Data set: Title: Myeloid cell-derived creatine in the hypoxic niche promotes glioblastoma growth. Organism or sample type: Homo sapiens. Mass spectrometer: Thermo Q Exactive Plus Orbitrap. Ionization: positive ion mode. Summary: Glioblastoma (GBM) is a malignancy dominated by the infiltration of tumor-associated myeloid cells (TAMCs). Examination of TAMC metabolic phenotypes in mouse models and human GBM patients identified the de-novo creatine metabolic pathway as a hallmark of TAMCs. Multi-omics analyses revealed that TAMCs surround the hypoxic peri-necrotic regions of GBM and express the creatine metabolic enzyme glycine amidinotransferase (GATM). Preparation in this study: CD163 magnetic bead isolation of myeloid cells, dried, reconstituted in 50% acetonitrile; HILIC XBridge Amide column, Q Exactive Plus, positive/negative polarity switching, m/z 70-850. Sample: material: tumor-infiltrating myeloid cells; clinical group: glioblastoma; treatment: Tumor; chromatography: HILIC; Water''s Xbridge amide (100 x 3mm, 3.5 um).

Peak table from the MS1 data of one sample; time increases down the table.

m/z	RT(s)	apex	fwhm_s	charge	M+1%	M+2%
247.210	529	2.3e4	60	-	-	-
98.071	529	1.8e4	42	-	-	-
105.074	529	1.5e4	34	-	-	-
276.818	529	1.5e4	38	-	-	-
147.022	529	1.2e4	18	-	-	-
118.123	531	3.9e4	18	-	-	-
175.108	531	1.4e4	28	-	-	-
202.180	533	1.4e5	95	-	-	-
189.179	533	1.2e5	181	-	-	-
217.105	533	5.8e4	85	-	-	-
96.044	533	2.8e4	74	-	-	-
187.108	533	2.6e4	77	-	-	-
187.144	533	2.4e4	16	-	-	-
196.118	533	1.9e4	71	-	-	-
180.113	533	1.5e4	24	-	-	-
154.086	533	1.4e4	34	-	-	-
83.068	533	1.4e4	52	-	-	-
248.781	533	1.4e4	52	-	-	-
229.141	533	1.3e4	14	-	-	-
262.759	533	1.2e4	8	-	-	-
221.021	533	1.1e4	14	-	-	-
388.254	535	6.9e4	84	-	-	-
128.107	535	2.6e4	76	-	-	-
337.143	535	2.2e4	40	-	-	-
318.300	535	2.0e4	32	-	-	-
151.123	535	1.7e4	38	-	-	-
298.186	535	1.5e4	26	-	-	-
266.152	535	1.5e4	46	-	-	-
183.124	535	1.4e4	14	-	-	-
374.363	535	1.1e4	20	-	-	-
264.976	535	1.0e4	26	-	-	-
164.128	537	1.9e5	14	1	7	-
230.186	537	3.1e4	32	-	-	-
146.925	539	2.0e4	93	-	-	-
146.027	539	1.8e4	16	-	-	-
433.331	539	1.3e4	24	-	-	-
154.097	539	1.1e4	22	-	-	-
351.158	541	2.2e4	30	-	-	-
324.158	541	2.1e4	18	-	-	-
258.218	541	1.9e4	60	-	-	-
